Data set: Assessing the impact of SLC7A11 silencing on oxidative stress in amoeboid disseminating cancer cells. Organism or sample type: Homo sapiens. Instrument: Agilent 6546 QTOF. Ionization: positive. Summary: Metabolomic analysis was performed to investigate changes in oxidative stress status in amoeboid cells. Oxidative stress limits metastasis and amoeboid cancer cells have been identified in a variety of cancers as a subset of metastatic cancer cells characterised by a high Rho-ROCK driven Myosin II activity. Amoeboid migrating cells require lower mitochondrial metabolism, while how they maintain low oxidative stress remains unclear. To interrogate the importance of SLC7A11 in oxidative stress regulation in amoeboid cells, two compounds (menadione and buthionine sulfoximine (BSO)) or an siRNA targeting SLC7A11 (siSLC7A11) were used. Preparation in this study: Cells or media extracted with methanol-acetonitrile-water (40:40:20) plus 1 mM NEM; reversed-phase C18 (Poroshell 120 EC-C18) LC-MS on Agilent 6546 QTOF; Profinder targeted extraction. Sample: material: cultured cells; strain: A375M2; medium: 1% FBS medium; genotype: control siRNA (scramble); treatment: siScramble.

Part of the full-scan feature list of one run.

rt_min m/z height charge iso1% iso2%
0.14 634.147 1.5e4 - - -
0.14 413.265 1.3e4 - - -
0.14 635.145 1.1e4 - - -
0.15 515.410 1.8e4 - - -
0.15 305.156 1.7e4 - - -
0.15 261.130 1.5e4 - - -
0.15 281.246 1.0e4 - - -
0.15 341.286 9.1e3 - - -
0.15 475.324 8.1e3 - - -
0.17 350.891 2.0e4 - - -
0.17 493.015 2.0e4 - - -
0.17 104.106 7.1e3 - - -
0.19 282.904 2.1e4 - - -
0.19 412.861 1.1e4 - - -
0.19 396.883 7.2e3 - - -
0.19 266.926 6.7e3 - - -
0.19 574.459 6.4e3 - - -
0.19 542.818 6.2e3 - - -
0.20 110.008 2.5e4 - - -
0.20 143.996 2.2e4 - - -
0.20 328.896 1.4e4 - - -
0.20 474.831 1.4e4 - - -
0.20 162.973 1.3e4 - - -
0.20 355.367 9.6e3 - - -
0.20 218.909 9.6e3 - - -
0.20 215.920 9.2e3 - - -
0.20 100.956 8.8e3 - - -
0.20 170.927 8.7e3 - - -
0.20 182.962 7.9e3 - - -
0.20 322.345 7.2e3 - - -
0.20 125.986 6.9e3 - - -
0.20 216.913 5.2e3 - - -
0.22 128.019 1.6e4 1 14 -
0.22 126.967 6.7e3 - - -
0.24 140.001 1.6e4 - - -
0.24 186.007 1.3e4 - - -
0.24 301.284 9.0e3 - - -
0.24 274.272 8.0e3 - - -
0.24 419.165 7.6e3 1 33 -
0.24 271.273 6.3e3 - - -
0.24 240.231 5.8e3 - - -
0.24 285.289 5.7e3 - - -
0.24 112.006 5.1e3 - - -
0.25 136.931 1.7e4 - - -
0.25 337.113 8.4e3 1 27 -
0.29 311.312 1.2e4 - - -
0.29 378.139 6.6e3 - - -
0.30 160.180 1.3e4 - - -
0.34 120.936 1.9e4 - - -
0.34 103.955 1.8e4 1 13 45
0.35 126.127 2.6e4 1 16 -
0.35 143.154 7.0e3 - - -
0.37 320.851 7.1e3 - - -
0.39 117.931 1.8e4 - - -
0.39 282.892 1.1e4 - - -
0.39 174.877 8.2e3 - - -
0.39 258.881 6.2e3 - - -
0.39 214.252 5.5e3 - - -
0.39 304.886 5.3e3 - - -
0.40 126.936 1.7e4 - - -
0.40 224.886 6.5e3 - - -
0.42 252.864 9.1e3 - - -
0.42 288.841 9.1e3 - - -
0.42 302.891 8.5e3 - - -
0.42 109.942 5.3e3 - - -
0.42 226.896 5.0e3 - - -
0.44 450.809 1.2e4 - - -
0.44 255.944 6.7e3 - - -
0.44 233.892 6.2e3 - - -
0.44 185.892 5.7e3 - - -
0.44 436.820 5.3e3 - - -
0.44 648.746 4.9e3 - - -
0.45 218.889 8.9e3 - - -
0.45 456.826 6.8e3 - - -
0.45 233.890 6.6e3 - - -
0.45 642.737 5.1e3 - - -
0.47 196.916 1.5e4 - - -
0.47 118.946 9.6e3 - - -
0.47 242.916 6.0e3 - - -
0.47 396.885 5.9e3 - - -
0.47 100.963 5.0e3 - - -
0.49 434.843 1.5e4 - - -
0.49 626.771 1.0e4 - - -
0.49 201.101 9.0e3 - - -
0.49 632.784 6.4e3 - - -
0.49 648.754 5.7e3 - - -
0.49 824.710 5.3e3 - - -
0.50 214.927 2.1e4 - - -
0.50 612.782 7.3e3 - - -
0.50 101.949 6.2e3 - - -
0.50 538.396 5.8e3 - - -
0.50 396.828 5.1e3 - - -
0.52 802.733 8.3e3 - - -
0.52 632.794 5.5e3 - - -
0.54 341.286 2.0e4 - - -
0.54 398.874 2.0e4 - - -
0.54 414.840 1.8e4 - - -
0.54 207.923 8.4e3 - - -
0.54 314.878 8.1e3 - - -
0.54 420.856 7.9e3 - - -
0.54 786.779 6.0e3 - - -
0.54 596.817 5.7e3 - - -
0.54 206.928 5.3e3 - - -
0.54 281.246 5.3e3 - - -
0.54 808.743 5.0e3 - - -
0.56 788.745 6.9e3 - - -
0.57 590.802 1.7e4 - - -
0.57 103.955 1.4e4 - - -
0.57 962.728 7.0e3 - - -
0.57 964.709 6.0e3 - - -
0.57 249.257 5.4e3 - - -
0.59 118.086 1.4e4 - - -
0.59 522.353 6.4e3 1 36 -
0.59 342.288 5.3e3 1 38 -
0.59 948.734 5.1e3 - - -
0.59 420.091 5.1e3 - - -
0.61 942.728 9.3e3 - - -
0.61 105.953 9.1e3 - - -
0.61 964.701 5.7e3 - - -
0.61 948.744 5.4e3 - - -
0.61 295.905 4.9e3 - - -
0.62 358.882 1.2e4 - - -
0.62 942.742 6.9e3 - - -
0.64 766.766 1.4e4 - - -
0.64 531.405 1.2e4 1 47 -
0.64 114.091 5.1e3 - - -
0.64 408.853 5.0e3 - - -
0.66 926.761 8.5e3 - - -
0.67 728.818 1.7e4 - - -
0.67 904.795 7.6e3 - - -
0.67 1131.674 6.3e3 - - -
0.67 146.972 6.2e3 - - -
0.67 757.782 5.9e3 - - -
0.67 1138.706 5.3e3 - - -
0.69 918.770 1.7e4 - - -
0.69 956.716 1.1e4 - - -
0.69 795.718 1.1e4 - - -
0.69 252.143 7.3e3 - - -
0.69 1100.764 5.0e3 - - -
0.71 574.835 1.6e4 - - -
0.71 1094.733 1.1e4 - - -
0.71 1102.722 8.3e3 - - -
0.71 1056.785 4.9e3 - - -
0.72 726.839 1.6e4 - - -
0.72 1080.744 1.2e4 - - -
0.72 619.755 1.1e4 - - -
0.72 1294.652 5.5e3 - - -
0.74 1292.675 9.8e3 - - -
0.74 779.751 8.9e3 - - -
0.74 1118.693 8.8e3 - - -
0.74 1109.696 7.9e3 - - -
0.74 971.679 7.0e3 - - -
0.74 880.821 5.5e3 - - -
0.74 1430.687 5.0e3 - - -
0.76 742.807 2.6e4 - - -
0.76 757.771 1.1e4 - - -
0.76 1276.707 7.1e3 - - -
0.76 610.811 6.5e3 - - -
0.76 955.713 6.5e3 - - -
0.76 1147.642 6.4e3 - - -
0.76 1102.733 5.9e3 - - -
0.77 933.733 7.0e3 - - -
0.77 704.859 6.4e3 - - -
0.77 1270.695 5.9e3 - - -
0.79 904.781 1.2e4 - - -
0.79 603.789 1.1e4 - - -
0.79 1468.636 6.3e3 - - -
0.81 126.054 1.5e4 - - -
0.81 902.802 1.2e4 - - -
0.81 528.897 1.2e4 - - -
0.81 375.904 1.0e4 - - -
0.82 750.797 1.2e4 - - -
0.82 387.834 6.5e3 - - -
0.84 924.783 1.4e4 - - -
0.84 1116.712 1.3e4 - - -
0.84 1078.765 1.0e4 - - -
0.84 356.893 9.9e3 - - -
0.84 110.939 6.0e3 - - -
0.84 1254.728 5.8e3 - - -
0.84 100.075 5.3e3 - - -
0.86 594.840 6.4e3 - - -
0.87 940.749 1.6e4 - - -
0.87 748.821 1.4e4 1 13 -
0.87 1100.746 9.0e3 - - -
0.87 1132.679 8.0e3 - - -
0.89 590.823 5.2e3 - - -
0.89 104.950 5.0e3 - - -
0.89 1109.711 4.9e3 - - -
0.91 1314.655 6.1e3 1 32 -
0.91 1490.623 4.9e3 - - -
0.92 764.787 2.2e4 - - -
0.92 946.764 6.2e3 - - -
0.94 923.009 1.8e4 - - -
0.94 933.733 5.5e3 - - -
0.96 904.794 5.1e3 - - -
0.97 1122.726 6.5e3 - - -
0.99 962.731 8.8e3 - - -
0.99 394.872 8.4e3 - - -
0.99 160.964 5.2e3 - - -
1.02 1138.693 8.3e3 - - -
1.02 1100.762 5.9e3 - - -
1.07 396.896 2.1e4 - - -
1.07 198.962 1.3e4 - - -
1.07 750.810 5.0e3 - - -
1.09 572.858 1.5e4 - - -
1.09 808.745 5.2e3 - - -
1.09 567.847 5.1e3 - - -
1.09 1154.659 5.1e3 - - -
1.12 918.771 9.1e3 - - -
1.12 1132.683 5.5e3 - - -
1.14 795.722 6.0e3 - - -
1.16 427.827 1.3e4 - - -
1.16 443.792 1.0e4 - - -
1.16 420.089 7.5e3 - - -
1.17 196.916 1.5e4 - - -
1.17 770.803 8.2e3 - - -
1.17 229.096 7.0e3 - - -
1.19 214.927 1.8e4 - - -
1.19 780.754 1.4e4 - - -
1.21 984.708 5.1e3 - - -
1.22 594.840 9.3e3 - - -
1.24 978.694 6.7e3 - - -
1.26 176.979 1.8e4 - - -
1.26 610.806 1.5e4 - - -
1.27 802.734 8.3e3 - - -
1.29 786.769 1.1e4 - - -
1.34 1140.677 5.0e3 - - -
1.36 214.927 2.0e4 - - -
1.36 120.953 6.2e3 - - -
1.36 626.782 5.0e3 - - -
1.37 1116.716 5.2e3 - - -
1.44 394.851 9.5e3 - - -
1.47 220.944 5.5e3 - - -
1.54 632.791 9.0e3 - - -
1.54 808.749 8.4e3 - - -
1.54 978.701 6.3e3 - - -
1.56 196.916 1.8e4 - - -
1.56 108.044 9.5e3 - - -
1.56 632.788 9.1e3 - - -
1.56 375.906 7.1e3 - - -
1.56 550.882 6.0e3 - - -
1.59 550.874 6.9e3 - - -
1.59 748.821 5.6e3 - - -
1.59 818.700 5.0e3 - - -
1.61 449.808 5.0e3 - - -
1.62 788.745 5.4e3 - - -
1.66 201.102 2.1e4 - - -
1.67 440.860 6.6e3 - - -
1.67 824.715 6.3e3 - - -
1.69 220.922 5.0e3 - - -
1.71 642.741 5.6e3 - - -
1.72 178.897 5.4e3 - - -
1.74 202.924 1.7e4 - - -
1.74 181.930 6.0e3 - - -
1.77 604.791 1.5e4 - - -
1.79 418.878 9.7e3 - - -
1.79 236.909 7.4e3 - - -
1.81 406.853 1.3e4 - - -
1.81 786.778 5.5e3 - - -
1.84 118.927 9.4e3 - - -
1.86 444.800 1.1e4 - - -
1.86 198.918 8.9e3 - - -
1.86 550.867 7.5e3 - - -
1.87 396.897 1.0e4 - - -
1.91 228.923 8.1e3 - - -
1.92 642.747 5.4e3 - - -
1.94 214.927 2.4e4 - - -
1.94 824.723 6.2e3 - - -
1.96 212.879 1.3e4 - - -
1.99 200.929 1.7e4 - - -
1.99 218.889 1.2e4 - - -
1.99 185.892 5.3e3 - - -
2.01 410.817 1.1e4 - - -
2.02 802.733 7.2e3 - - -
2.04 252.865 7.0e3 - - -
2.06 780.758 6.5e3 - - -
2.09 126.936 8.4e3 - - -
2.12 226.897 5.6e3 - - -
2.12 320.852 5.3e3 - - -
2.14 196.916 1.7e4 - - -
2.17 413.849 5.5e3 - - -
2.17 612.784 5.4e3 - - -
2.17 247.892 4.9e3 - - -
2.21 207.923 5.8e3 - - -
2.22 252.872 5.7e3 - - -
2.26 218.910 8.8e3 - - -
2.26 414.850 6.8e3 - - -
2.27 396.829 5.4e3 - - -
2.31 109.943 1.4e4 - - -
2.31 200.900 6.4e3 - - -
2.32 642.738 6.4e3 - - -
2.34 314.878 8.0e3 - - -
2.34 224.886 7.3e3 - - -
2.34 594.842 5.6e3 - - -
2.36 434.844 2.1e4 - - -
2.36 225.902 5.2e3 - - -
2.36 275.887 5.0e3 - - -
2.37 226.896 6.7e3 - - -
2.41 654.768 5.4e3 - - -
2.42 612.790 6.1e3 - - -
2.42 296.916 5.5e3 - - -
2.44 450.810 1.3e4 - - -
2.44 808.750 4.9e3 - - -
2.46 304.886 8.3e3 - - -
2.46 612.783 6.3e3 - - -
2.47 196.916 1.6e4 - - -
2.47 648.754 7.8e3 - - -
2.47 802.738 4.9e3 - - -
2.49 117.931 1.2e4 - - -
2.49 252.865 7.5e3 - - -
2.49 226.897 7.2e3 - - -
2.49 333.853 5.2e3 - - -
2.49 321.872 4.9e3 - - -
2.51 456.826 1.1e4 - - -
2.51 206.929 5.5e3 - - -
2.51 824.730 5.0e3 - - -
2.52 626.772 1.1e4 - - -
2.52 418.877 7.8e3 - - -
2.57 230.890 1.8e4 - - -
2.57 242.916 8.5e3 - - -
2.57 380.868 6.6e3 - - -
2.57 174.878 5.0e3 - - -
2.59 233.890 7.0e3 - - -
2.59 326.868 5.3e3 - - -
2.59 670.737 5.1e3 - - -
2.59 352.935 5.0e3 - - -
2.61 302.891 1.6e4 - - -
2.62 271.916 7.5e3 - - -
2.64 959.962 1.4e4 - - -
2.64 236.910 5.7e3 - - -
2.64 846.699 5.4e3 - - -
2.66 298.870 1.8e4 - - -
2.66 258.881 8.9e3 - - -
2.67 510.826 6.6e3 - - -
2.67 353.341 5.6e3 - - -
2.69 246.934 2.7e4 - - -
2.71 278.906 1.5e4 - - -
2.72 118.946 9.1e3 - - -
2.72 197.924 7.2e3 - - -
2.74 282.892 2.0e4 1 16 -
2.74 574.828 6.3e3 - - -
2.74 413.850 5.9e3 - - -
2.74 588.813 5.3e3 1 44 -
2.76 418.867 6.6e3 - - -
2.77 103.943 6.5e3 - - -
2.79 268.922 5.6e3 - - -
2.79 102.961 5.1e3 - - -
2.81 209.925 1.7e4 2 45 -
2.81 572.836 8.3e3 1 43 -
2.81 418.853 7.3e3 1 38 62
2.81 344.098 6.5e3 1 34 -
2.81 466.843 6.4e3 1 36 -
2.81 594.806 6.3e3 1 61 88
2.82 120.953 1.5e4 - - -
2.82 396.885 1.2e4 1 32 -
2.82 189.935 1.2e4 2 39 -
2.82 220.922 1.1e4 - - -
2.82 464.847 8.9e3 - - -
2.82 300.876 6.7e3 - - -
2.82 378.863 6.2e3 1 39 54
2.82 336.891 5.6e3 - - -
2.82 190.931 5.1e3 - - -
2.82 420.840 4.9e3 - - -
2.84 244.945 9.8e3 1 23 -
2.84 162.919 8.8e3 - - -
2.84 297.906 8.5e3 - - -
2.84 298.903 7.8e3 2 37 -
2.84 119.964 6.7e3 - - -
2.84 289.898 5.9e3 - - -
2.84 118.974 5.6e3 - - -
2.84 161.927 5.5e3 - - -
2.86 101.953 1.4e4 - - -
2.86 288.898 9.9e3 - - -
2.86 309.889 7.1e3 2 48 -
2.86 201.918 6.6e3 2 32 -
2.86 418.842 6.1e3 - - -
2.86 190.933 5.8e3 - - -
2.87 286.914 2.0e4 1 20 -
2.87 210.923 1.4e4 2 28 -
2.87 130.949 1.1e4 - - -
2.87 308.891 1.0e4 2 62 -
2.87 221.956 8.7e3 1 27 -
2.87 104.940 7.6e3 - - -
2.87 258.918 6.5e3 - - -
2.87 124.962 6.3e3 - - -
2.87 201.420 6.1e3 - - -
2.87 101.964 5.9e3 - - -
2.87 532.823 4.9e3 1 53 87
2.89 111.958 1.6e4 - - -
2.89 220.909 1.5e4 - - -
2.89 111.459 1.4e4 - - -
2.89 307.941 1.4e4 - - -
2.89 200.919 1.4e4 - - -
2.89 216.950 9.4e3 - - -
2.89 143.969 8.8e3 - - -
2.89 243.912 8.3e3 - - -
2.89 277.899 6.3e3 - - -
2.89 238.920 6.0e3 - - -
2.89 142.923 6.0e3 - - -
2.89 221.910 5.9e3 - - -
